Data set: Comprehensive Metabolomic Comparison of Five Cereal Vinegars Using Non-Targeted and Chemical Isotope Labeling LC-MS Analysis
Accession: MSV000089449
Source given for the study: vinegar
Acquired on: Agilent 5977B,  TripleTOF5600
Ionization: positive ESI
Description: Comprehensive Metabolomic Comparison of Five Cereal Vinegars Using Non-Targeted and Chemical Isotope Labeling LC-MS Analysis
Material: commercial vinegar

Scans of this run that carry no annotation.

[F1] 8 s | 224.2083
- 208.0346=999
- 192.0033=712
- 224.2067=129
- 176.9788=103
- 118.9990=56
- 163.9731=55
- 190.0232=53
- 182.1633=46
- 165.9761=44
- 164.9837=44

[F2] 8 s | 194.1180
- 135.0436=999
- 107.0485=836
- 194.1217=564
- 77.0392=342
- 134.8878=182
- 89.0409=148
- 58.0656=119
- 79.0575=70
- 87.0420=24

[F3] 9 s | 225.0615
- 209.0264=999
- 192.9985=761
- 191.0130=295
- 147.9068=130
- 193.0110=111
- 210.0752=103
- 75.0307=92
- 133.0168=82
- 166.9798=69
- 164.9658=68

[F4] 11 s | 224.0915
- 208.0327=999
- 191.9997=613
- 134.0118=169
- 118.9950=166
- 210.0122=147
- 163.9723=87
- 161.9549=86
- 96.9392=83
- 73.0510=82
- 190.9989=78

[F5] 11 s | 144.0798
- 84.9614=999
- 71.9523=258
- 98.0967=215
- 57.9374=166
- 56.9648=148
- 55.9647=49
- 70.0647=36

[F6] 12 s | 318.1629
- 86.0979=999
- 58.0663=609
- 87.1026=326
- 308.1977=292
- 230.0461=261
- 230.0594=130
- 55.0204=41

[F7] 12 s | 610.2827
- 610.2844=999
- 355.0653=347
- 266.9943=185
- 281.0571=113
- 195.0646=110
- 398.2161=107
- 174.0884=95
- 221.0803=75
- 400.9867=72
- 196.0685=67

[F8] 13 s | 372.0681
- 268.0002=999
- 356.0714=520
- 266.9998=498
- 251.9689=371
- 73.0483=350
- 250.9665=247
- 282.0532=240
- 249.9874=199
- 266.0161=149
- 248.9850=105

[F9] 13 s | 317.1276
- 86.0987=999
- 58.0677=570
- 244.0661=257
- 229.0382=208
- 192.0795=171
- 229.0554=150
- 207.1030=107
- 273.0995=82
- 201.8853=70
- 273.0727=41

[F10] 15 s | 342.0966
- 299.0889=999
- 301.1396=919
- 208.9053=557
- 153.0686=491
- 282.8367=486
- 91.0496=367
- 152.0594=356
- 84.9579=355
- 127.0078=325
- 67.0541=315

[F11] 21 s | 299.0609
- 283.0513=999
- 267.0193=436
- 250.9885=391
- 281.0535=246
- 207.0127=192
- 284.0972=180
- 209.0323=154
- 81.0723=150
- 192.9918=148
- 98.9765=146

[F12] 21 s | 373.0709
- 268.9959=999
- 357.0682=729
- 252.9648=477
- 267.0113=386
- 73.0483=367
- 267.9977=179
- 250.9816=153
- 283.0427=151
- 192.9968=118
- 251.9704=113
